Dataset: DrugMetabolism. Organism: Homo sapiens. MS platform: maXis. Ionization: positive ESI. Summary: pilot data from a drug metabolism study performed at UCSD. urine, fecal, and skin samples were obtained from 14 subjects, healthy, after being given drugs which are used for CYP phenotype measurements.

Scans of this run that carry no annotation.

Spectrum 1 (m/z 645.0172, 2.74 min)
645.0130:95 642.3072:91 617.2559:57 573.0787:93 555.1128:82 538.0052:64 532.8455:57 511.9970:82 464.8851:68 455.2531:68 454.2379:75 451.8580:55 441.0158:61 361.0057:70 339.1055:73 260.1118:100 250.1430:82 239.1394:64

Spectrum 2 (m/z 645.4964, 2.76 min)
638.3303:89 589.9617:49 574.8719:44 542.9871:51 459.9765:65 449.0774:47 445.1357:58 400.8634:47 382.8856:60 329.1740:55 316.1836:58 295.8981:53 279.0664:100 256.8989:51 217.0769:67 188.9569:44 138.0545:71 125.0337:64

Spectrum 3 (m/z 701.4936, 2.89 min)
701.4955:62 699.4022:6 644.0108:100 643.9443:13 632.9380:9 600.4683:8 592.9547:9 587.1420:8 582.9516:10 582.8749:7 512.0086:8 502.7823:7 499.9725:7 447.0293:6 425.1794:7 410.8463:10 407.1725:7 356.8939:9

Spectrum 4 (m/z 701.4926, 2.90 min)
701.4929:49 698.9789:9 676.7708:9 645.0127:16 644.0078:100 639.9488:10 620.7520:9 616.9087:7 608.8522:11 558.9883:7 533.5084:12 525.7409:10 462.0154:8 421.1099:6 266.8421:10 214.8879:8 198.9119:12 83.0203:11

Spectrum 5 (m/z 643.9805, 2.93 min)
567.9846:64 532.9233:38 513.0553:52 478.8744:65 473.0393:53 460.8551:48 457.2712:41 453.7043:48 417.1643:100 416.9716:38 330.8865:52 311.0785:45 308.2154:35 306.2513:39 300.1315:45 143.0542:53 100.0938:59 80.9506:65

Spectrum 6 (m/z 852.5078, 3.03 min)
852.5192:100 817.3554:9 807.8375:8 803.6454:8 749.6231:9 725.0738:9 697.1552:8 682.7794:9 666.0750:9 632.9852:10 631.1553:10 600.7280:10 585.2269:8 442.8734:9 329.9338:12 245.1072:9 124.0386:9 120.9823:8

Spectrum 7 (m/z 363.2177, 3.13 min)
363.2194:100 361.2409:6 345.2138:6 327.1854:13 326.1919:9 309.1980:6 289.1890:4 280.1879:6 269.1927:13 267.1722:9 250.1357:6 205.1220:5 182.0679:6 161.0953:17 159.1167:4 154.0792:4 121.0662:18 90.9759:5

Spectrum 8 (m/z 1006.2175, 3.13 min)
962.4169:8 889.0633:7 886.2321:10 882.8658:10 873.1444:9 850.8717:8 840.8721:9 820.8167:8 777.7340:8 765.3267:10 700.6961:8 644.9767:9 644.0072:100 403.2012:9 296.2228:10 232.1721:7 216.9207:11 120.0831:14

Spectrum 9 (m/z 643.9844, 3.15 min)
587.2491:46 558.8466:41 557.6155:49 553.8986:100 532.9777:61 500.7559:39 471.3641:38 470.2992:41 469.9358:90 430.3019:49 410.9962:38 390.8922:41 346.8860:41 324.9162:56 310.0988:62 306.9477:48 300.1991:38 268.9451:54

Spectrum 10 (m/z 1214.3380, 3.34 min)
1212.1965:23 1205.4762:22 1195.2549:25 1190.1422:29 1189.1401:24 1178.5409:21 1170.8727:30 1165.0647:18 1124.7908:19 1057.9032:18 736.9214:16 733.3663:16 292.1035:65 275.0980:30 274.0919:100 256.0817:18 204.0900:15 186.0758:25

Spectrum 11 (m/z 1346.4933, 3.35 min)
1346.5001:80 1344.6456:13 1340.2396:12 1339.6519:19 1336.9178:18 1326.0686:14 1318.2205:15 1305.1960:19 1253.0074:11 1205.4861:12 1176.5822:22 657.2239:12 366.1414:11 292.1050:38 274.0932:100 217.0853:23 204.0850:29 186.0761:16

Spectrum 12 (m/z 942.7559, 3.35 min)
933.9845:17 925.9028:17 909.4984:22 848.5598:24 761.1738:17 749.2845:17 702.4014:18 498.2419:19 367.1166:15 292.1034:15 274.0936:100 217.0798:46 204.0880:82 186.0767:35 159.0908:19 144.0649:27 130.0582:14 126.0538:19

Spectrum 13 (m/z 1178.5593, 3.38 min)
1178.5530:15 1173.4200:16 1170.1410:16 1142.1620:21 1044.6342:10 917.0681:11 863.6664:13 755.3817:9 514.1701:11 366.1331:14 340.1634:10 292.1031:34 274.0893:100 217.0850:22 204.0864:46 187.0777:9 168.0639:19 126.0523:9

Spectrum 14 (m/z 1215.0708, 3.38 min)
1215.0798:25 1213.4513:19 1202.8540:16 1159.0752:15 1074.4436:20 995.4880:16 983.5221:14 570.8970:16 366.1364:18 292.1019:29 275.0969:19 274.0946:100 217.0812:14 205.0935:16 204.0846:59 195.1133:14 189.0891:17 138.0544:19

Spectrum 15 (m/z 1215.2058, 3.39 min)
1209.0007:24 1204.8485:23 1197.6479:19 1196.1836:22 1195.8870:19 1179.1193:15 1165.4143:21 1158.0844:20 1007.0745:19 389.1760:16 292.0981:23 275.0976:25 274.0924:100 217.0831:21 215.0562:15 204.0821:31 197.0449:15 154.0519:17

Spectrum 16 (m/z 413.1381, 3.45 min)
393.2357:10 376.2158:11 370.9131:9 369.0325:13 346.8792:9 330.1781:9 327.0077:12 320.9922:18 294.9310:12 288.1276:10 275.2089:13 223.0769:12 215.1857:14 213.1701:9 199.1495:11 142.9389:100 137.0974:9 130.0490:9

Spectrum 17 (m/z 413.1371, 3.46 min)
411.2350:5 407.9558:5 391.0698:9 389.1491:5 387.4525:7 371.1452:7 370.8906:5 350.8896:5 296.0501:7 290.9345:6 268.8836:6 244.9025:8 230.2010:9 181.0950:10 142.9652:8 142.9399:100 142.8323:6 107.0851:6

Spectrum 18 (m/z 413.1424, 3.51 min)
413.1447:8 411.3029:7 389.0474:11 383.2057:6 377.0065:10 375.0923:10 357.1451:11 354.9563:8 334.8955:6 319.2163:10 310.1668:8 287.1606:11 271.2149:14 245.9290:10 243.2111:10 189.0536:12 142.9419:100 83.0851:8

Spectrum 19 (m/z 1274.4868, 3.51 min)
1274.4868:100 1272.2947:33 1270.8800:29 1263.3417:22 1259.8549:38 1258.6479:23 1258.0167:30 1254.6503:33 1253.9590:34 1242.7733:23 1205.6100:23 1197.2521:25 1193.0779:22 1113.8535:35 978.9108:35 366.1391:24 358.1772:41 230.1118:36

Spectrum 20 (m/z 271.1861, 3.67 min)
271.1883:100 261.8827:7 253.1802:8 248.9619:11 195.1396:4 169.0931:11 130.9318:6 112.9498:7 88.0784:7

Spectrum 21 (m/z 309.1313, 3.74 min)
309.1311:100 307.1888:7 303.9366:8 291.1985:5 277.8817:8 251.0674:6 235.2371:6 215.1804:6 211.8656:6 189.1215:12 189.0631:10 178.9874:9 158.9288:9

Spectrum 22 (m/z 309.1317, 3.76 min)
309.1316:100 307.1922:12 289.1051:13 287.1499:9 285.0922:6 275.1573:9 272.8797:8 269.1408:9 258.8657:8 248.9842:13 247.0005:6 239.9693:10 233.1921:9 180.9930:16 176.9078:10 117.9587:7

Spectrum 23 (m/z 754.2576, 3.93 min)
737.2599:10 624.8077:8 615.2350:8 585.2559:20 584.2651:68 536.7770:8 469.1331:20 468.1254:17 452.1151:11 450.1104:39 439.1255:9 406.9401:10 300.1497:22 299.1433:100 298.1093:10 286.1310:38 285.1342:10 273.1521:9

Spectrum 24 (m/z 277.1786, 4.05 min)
277.1775:100 259.1778:11 233.9048:4 232.0186:8 212.9250:6 187.1509:7 161.0184:5 82.0686:13

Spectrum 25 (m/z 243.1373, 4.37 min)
243.1341:100 229.8853:7 227.2023:6 220.9079:7 220.8618:9 208.8810:6 205.1984:8 202.9011:5 192.8717:11 171.0178:10 169.9482:10 123.1142:5

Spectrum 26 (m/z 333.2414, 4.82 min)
333.2438:100 315.0292:6 314.9114:9 305.0222:4 289.1277:7 283.1053:6 270.8655:9

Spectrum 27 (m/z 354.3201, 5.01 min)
354.3241:23 339.2606:11 331.3045:100 313.2933:43 290.9350:14 249.2259:10 245.2288:10 215.1847:9 203.1836:11 157.1027:9 147.0842:21 136.0865:10 131.0891:10 127.0596:9 117.0740:10 113.0774:10 111.0601:13 95.0178:9

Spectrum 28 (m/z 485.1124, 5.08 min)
485.1158:100 421.2329:8 404.3681:8 393.1880:8 315.2310:8 312.9138:8 299.0937:8 290.9525:13 283.0543:8 282.0494:9 279.2324:11 197.1560:9 197.0491:11 173.0016:10 171.1418:15 167.1435:8 153.1306:9 129.0996:9

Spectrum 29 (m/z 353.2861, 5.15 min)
353.2808:38 349.3123:15 338.3466:14 333.3148:12 332.3001:15 331.3060:100 303.1601:13 204.0384:12 199.1611:11 196.9778:11 189.0188:11 137.0751:11 132.0942:11 130.0732:10 115.9602:12 112.1160:11 101.0411:12 77.0055:19

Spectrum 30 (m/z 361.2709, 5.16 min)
361.2723:100 331.2176:8 262.1151:5 248.9538:7 155.1061:9

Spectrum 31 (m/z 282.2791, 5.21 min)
282.2830:100 261.8929:18 259.8797:8 247.2443:22 230.9040:8 229.1677:12 223.2444:9 215.8931:15 184.1689:15 181.1628:11 179.0685:17 153.1307:15 147.1151:8 136.1065:8 135.1145:19 111.1210:10 107.0863:15 99.0469:10

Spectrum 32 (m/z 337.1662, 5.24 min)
337.1684:100 321.2715:8 253.0762:8 245.0428:8 242.8407:8 239.0610:14 229.0372:15 225.0464:8 223.0255:10 218.9440:9 193.0248:8 190.9986:8 189.0035:14 181.0325:16 177.0237:8 174.9886:13 163.0005:8 83.0851:8

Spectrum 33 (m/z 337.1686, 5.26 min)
337.1663:100 335.1494:18 332.1617:12 283.1559:12 253.0535:11 241.0677:11 239.0599:13 238.0448:11 225.0424:21 207.0649:11 203.0169:15 201.0152:11 197.0069:12 189.0088:22 174.9917:13 170.9955:18 156.9948:12 139.0698:10

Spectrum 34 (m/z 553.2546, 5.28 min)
553.2525:100 550.6339:24 515.2896:10 476.2660:9 446.7541:9 423.3264:10 417.3741:12 409.3131:10 291.1553:9 253.0699:13 234.2237:11 228.0979:12 219.0086:9 199.0236:9 151.1078:9 137.1297:9 111.0055:13 95.0914:10

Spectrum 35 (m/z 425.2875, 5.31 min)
425.2884:100 423.1831:9 420.9890:5 389.3348:6 382.3396:5 373.8151:7 354.0291:9 313.2641:8 301.1643:6 299.1905:6 284.8111:5 280.7695:6 271.0851:8 257.8044:8 192.8737:8 179.1747:8 179.1400:5 125.0008:11

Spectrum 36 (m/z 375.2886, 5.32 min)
375.2896:100 343.2326:9 316.2585:18 277.2148:12 265.2172:13 245.1885:16 215.0291:25 150.1019:10 133.0983:17

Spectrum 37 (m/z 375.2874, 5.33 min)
375.2861:100 373.2795:8 373.2313:8 332.2975:11 331.3008:16 329.8908:9 328.2254:10 311.8582:11 287.8580:9 273.9399:6 269.9648:9

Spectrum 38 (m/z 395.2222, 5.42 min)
369.2133:37 368.2044:24 367.2039:89 351.1999:34 350.1879:16 349.1885:93 333.1733:43 332.1823:17 331.1758:100 314.1671:30 313.1696:68 229.0736:21 189.0083:19 185.0111:18 184.9908:17 173.0115:69 167.0344:18 158.9938:17

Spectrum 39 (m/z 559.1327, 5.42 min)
559.1304:100 557.4218:9 557.3824:11 544.0941:5 375.0665:5 359.0727:5 357.0600:7 356.0753:8 339.2540:10 337.3046:6 302.2203:13 301.2102:54 283.0430:6 258.9927:5 247.2233:6 247.1610:6 223.0605:5 203.0247:5

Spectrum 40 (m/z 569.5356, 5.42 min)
569.5323:100 567.5407:2 567.3833:3 567.2457:3 566.5934:2 554.5261:2 552.5153:2 551.5217:7 418.7202:2 332.3045:2 331.2919:2 327.3435:2 317.2584:3 300.3083:3 283.2849:3 211.0420:3 187.8755:2 149.1004:2

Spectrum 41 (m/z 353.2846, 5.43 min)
345.3201:14 331.3058:100 331.2682:20 313.2950:41 295.2748:14 291.3106:15 253.2949:14 251.8210:15 213.1957:16 173.0104:33 163.1142:15 147.0798:13 131.0896:25 125.1354:14 113.0781:25 99.0638:19 77.0045:13 75.0288:16

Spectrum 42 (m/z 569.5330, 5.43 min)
569.5315:100 567.3848:3 567.3463:3 566.5705:6 566.3129:3 551.5234:4 519.4380:2 514.4525:3 319.2557:3 317.2511:3 310.3101:2 299.3052:2 293.8949:5 278.2293:2 275.2363:2 195.0695:3 139.0369:2 131.0891:2

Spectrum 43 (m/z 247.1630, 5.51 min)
240.8743:5 232.8574:9 222.8638:5 190.1200:8 189.9974:6 125.0899:31 124.0873:100 83.0853:9 80.9496:7

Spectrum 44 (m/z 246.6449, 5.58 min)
191.1744:7 189.1158:5 163.9879:5 161.1081:6 160.9520:7 158.9862:5 148.0872:13 124.0875:100

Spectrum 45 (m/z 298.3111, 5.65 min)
298.3134:100 254.1119:4 253.1777:9 240.1990:5 233.8994:12 215.8856:5 153.0533:5 116.1072:8 111.1170:6

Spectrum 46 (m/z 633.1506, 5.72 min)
633.1495:100 631.4959:3 631.4246:4 446.1201:4 374.0992:5 373.1007:4 371.1020:4 358.0700:3 357.0692:8 356.0659:3 297.0912:2 225.0525:3 223.0641:3 208.0300:2 196.1689:2 182.0103:3 107.9665:3 96.9235:3

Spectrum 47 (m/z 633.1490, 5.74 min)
633.1502:100 631.4611:3 619.4039:2 584.1849:2 562.5994:2 431.0901:4 374.1056:3 373.0990:7 372.0993:4 371.1027:7 358.0768:2 356.0830:2 355.0722:3 337.1806:2 323.9654:2 264.2661:2 223.0640:2 198.0714:2

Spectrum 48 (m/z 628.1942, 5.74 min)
566.4517:18 446.1179:29 429.0838:32 372.1037:41 371.1031:54 356.0548:24 355.0678:100 331.1017:15 297.0846:51 285.0118:31 281.0532:22 269.0008:21 267.9951:15 265.0210:17 225.0395:31 223.0600:45 207.0400:18 90.9778:15

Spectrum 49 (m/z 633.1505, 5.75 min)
633.1538:100 631.4819:9 630.2294:12 586.3824:7 462.2061:7 415.0354:7 374.1033:8 373.0992:14 372.1042:7 357.0664:13 332.1058:22 331.1096:10 306.1035:10 300.0677:7 292.0894:7 291.0753:7 283.1224:8 282.2769:7

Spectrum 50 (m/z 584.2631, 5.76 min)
584.2632:33 300.1434:18 299.1400:100 297.1227:3 287.1364:3 286.1322:17 271.1442:2

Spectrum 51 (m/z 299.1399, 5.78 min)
299.1416:100 284.1162:6 281.0197:4 271.1406:6 255.1492:5 254.1307:4 230.1214:6 212.1356:7 211.1189:5 211.0841:4 200.1100:8 188.1416:9 182.8904:6 182.0825:6 172.9693:8 119.0133:8

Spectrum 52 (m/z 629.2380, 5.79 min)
629.2358:39 627.5458:8 627.4952:7 627.4473:8 626.5715:6 463.1917:7 430.0942:9 417.2982:10 391.3073:10 344.1074:25 343.1044:29 332.1066:18 331.1048:100 329.1631:6 309.1315:6 303.0862:8 291.0958:8 201.1614:7

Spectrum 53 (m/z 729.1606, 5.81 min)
712.1455:16 707.1214:23 694.1494:23 693.1353:100 685.4378:30 664.1396:23 663.1076:13 645.1055:18 632.1597:12 591.1612:13 591.1012:17 526.2113:16 476.7184:11 445.2791:11 193.1224:11 162.9077:11 153.0825:12 151.9427:13

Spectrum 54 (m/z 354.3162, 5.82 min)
352.3587:15 349.3084:35 332.3250:12 331.8730:10 331.3037:100 314.2925:14 313.2972:54 245.1214:14 183.1537:9 168.1403:13 143.0898:19 132.0884:9 129.0958:14 117.0736:28 113.0758:9 111.0609:10 95.0178:12 77.0068:15

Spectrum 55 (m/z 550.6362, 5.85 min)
550.6299:100 548.6144:5 529.9548:6 477.6848:5 454.7458:5 431.3991:4 419.2084:5 389.7988:6 384.7496:7 382.7448:4 298.9608:6 298.3465:4 296.2913:6 216.9184:4 210.0790:5 202.0227:8 190.9084:9 184.8933:4

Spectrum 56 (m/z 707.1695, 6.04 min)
707.1676:100 703.9144:3 484.0848:4 447.1206:5 446.1142:3 404.1064:4 384.1590:3 371.0998:5 356.2343:3 355.0767:3 343.7363:3 304.0178:3 300.8448:3 299.0653:4 286.0741:3 284.8121:4 241.8876:4 148.9825:3

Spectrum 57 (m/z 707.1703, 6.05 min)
707.1688:100 705.5121:4 705.4612:3 573.4501:3 446.1214:6 402.7137:3 374.1021:3 373.1025:8 372.1028:2 369.7896:2 357.0657:5 356.0678:2 355.0638:5 343.9772:2 291.2340:2 284.8058:3 281.0464:2 244.0787:2

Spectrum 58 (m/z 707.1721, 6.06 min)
707.1676:100 703.4619:3 581.9053:4 442.8779:4 372.0794:3 371.0894:3 369.8020:8 369.3338:4 352.7966:3 301.0598:6 297.0853:4 286.9333:4 284.8105:5 282.0467:3 246.9142:4 239.1284:4 223.0608:4 82.9425:3

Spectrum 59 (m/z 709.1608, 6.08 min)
709.1681:29 707.1727:100 664.2008:5 663.4548:8 645.0328:5 641.9860:4 623.6046:7 526.9344:5 481.7426:5 458.8416:4 454.3541:5 399.0399:5 373.0241:5 303.9688:5 232.8440:5 224.0279:5 190.9056:7 115.0759:7

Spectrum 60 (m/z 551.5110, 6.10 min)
551.5083:96 548.6017:58 548.1324:51 535.5260:35 386.9924:36 381.3036:52 351.0552:44 342.7717:38 331.1663:43 298.3453:100 296.2599:53 295.9160:35 295.2701:47 286.8250:44 282.2717:42 249.2312:44 190.9060:35 150.0625:40

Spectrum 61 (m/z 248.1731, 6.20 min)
230.8833:5 230.1354:4 206.1411:5 189.1137:11 180.8661:3 178.8537:4 165.1076:5 131.9868:3 125.0922:11 124.0883:100 123.0789:5 80.9473:9

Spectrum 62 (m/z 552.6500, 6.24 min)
550.6269:100 533.5034:4 516.4904:5 385.7421:4 384.7545:5 357.1937:5 355.0602:4 353.2710:5 342.7749:4 299.3012:5 298.3512:9 296.3258:4 296.2645:8 283.2864:6 281.2782:5 235.2488:6 200.8601:6 80.9483:6

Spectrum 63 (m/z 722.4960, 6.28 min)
686.4438:18 685.4370:100 684.7176:2 665.4466:2 664.4541:5 664.0901:2 663.4570:19 607.3928:13 562.7145:3 552.3334:5 551.3322:5 495.2704:3 448.0169:2 383.1382:2 284.8165:2 262.1701:3 190.9053:5

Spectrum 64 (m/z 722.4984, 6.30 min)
686.4395:18 685.4348:100 664.4466:4 663.4534:12 608.3962:3 607.3871:4 551.3278:5 495.2730:7

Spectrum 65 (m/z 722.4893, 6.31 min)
687.4635:2 686.4370:38 685.4337:100 685.3370:2 682.9833:2 665.4617:2 664.4587:8 663.4500:25 608.3916:4 607.3922:9 552.3340:2 551.3190:9 496.2669:2 495.2584:3 439.2013:2 384.7330:2 190.9006:2

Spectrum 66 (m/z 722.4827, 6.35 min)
687.4360:4 686.4387:31 686.2130:3 685.4377:100 685.3293:2 682.7537:3 664.4663:6 663.4564:20 608.4076:6 607.3868:10 552.7799:2 552.3406:5 551.3239:10 496.2681:4 495.2696:5 383.1587:2 251.0780:3 82.9467:2

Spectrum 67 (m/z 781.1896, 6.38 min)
781.1846:100 779.4407:6 665.4913:6 551.3318:6 510.4060:6 506.1261:6 445.1208:7 437.1994:7 429.0916:6 373.1036:8 371.1094:6 357.0563:6 356.0695:15 355.0733:9 338.1587:6 301.0564:6 285.0079:6 223.0620:6

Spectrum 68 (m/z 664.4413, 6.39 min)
629.5060:10 609.3997:18 608.3836:44 607.3979:80 553.3425:15 552.3256:29 551.3304:100 513.2950:10 497.2713:14 496.2656:35 495.2679:89 452.7294:10 440.2109:18 439.2089:23 383.1420:59 327.0748:15 284.8128:26 283.2953:11

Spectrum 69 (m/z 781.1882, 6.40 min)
781.1911:100 663.4503:5 568.6559:5 504.0941:4 446.1243:7 373.0977:9 372.0983:9 371.0991:6 361.0309:5 358.0640:6 357.0716:11 356.0735:5 355.0723:8 299.0617:5 240.9023:4 239.0979:4 226.0643:5 225.0633:5

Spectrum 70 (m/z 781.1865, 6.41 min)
781.1835:100 446.1216:10 431.0847:5 429.0878:6 415.1608:5 372.1091:9 371.1059:7 357.0609:6 356.9769:4 356.0642:5 355.0703:10 344.7686:4 342.8534:4 299.0677:7 297.0804:6 224.0690:5 223.0627:11 180.8781:6

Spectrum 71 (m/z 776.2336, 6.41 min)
605.4923:29 446.1211:47 445.1151:32 389.1153:37 373.0940:33 371.1045:53 360.0325:41 359.7951:53 359.0297:29 357.0654:50 356.0731:90 355.0748:66 322.0971:29 299.0626:100 281.0522:67 270.0250:30 187.0727:34 173.0335:33

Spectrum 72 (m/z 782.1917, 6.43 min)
782.1871:100 714.3013:9 663.4556:8 614.7386:8 505.1132:12 434.7992:10 405.7505:8 403.2862:7 355.0789:9 284.8344:7 274.8771:8 257.9577:8 190.8972:9 184.0723:10 156.9487:8 150.0427:8 124.0925:16 115.9680:11

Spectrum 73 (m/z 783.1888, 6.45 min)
783.1945:49 781.1876:100 663.4420:9 620.5468:9 607.3904:11 539.7505:9 525.3677:9 452.6907:12 414.9040:11 397.2233:9 346.7869:8 311.1841:9 286.8773:12 223.8868:8 223.0633:13 190.9072:13 184.0728:20 124.0837:15

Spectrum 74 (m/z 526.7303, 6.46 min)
524.5299:7 524.0797:6 523.6131:7 378.1624:6 373.2003:9 291.9756:7 290.9707:7 240.9606:9 210.8911:9 209.9077:5 208.9114:24 202.0026:9 192.9107:13 190.9022:100 180.8874:15 132.9836:8 111.0492:9 80.9490:7
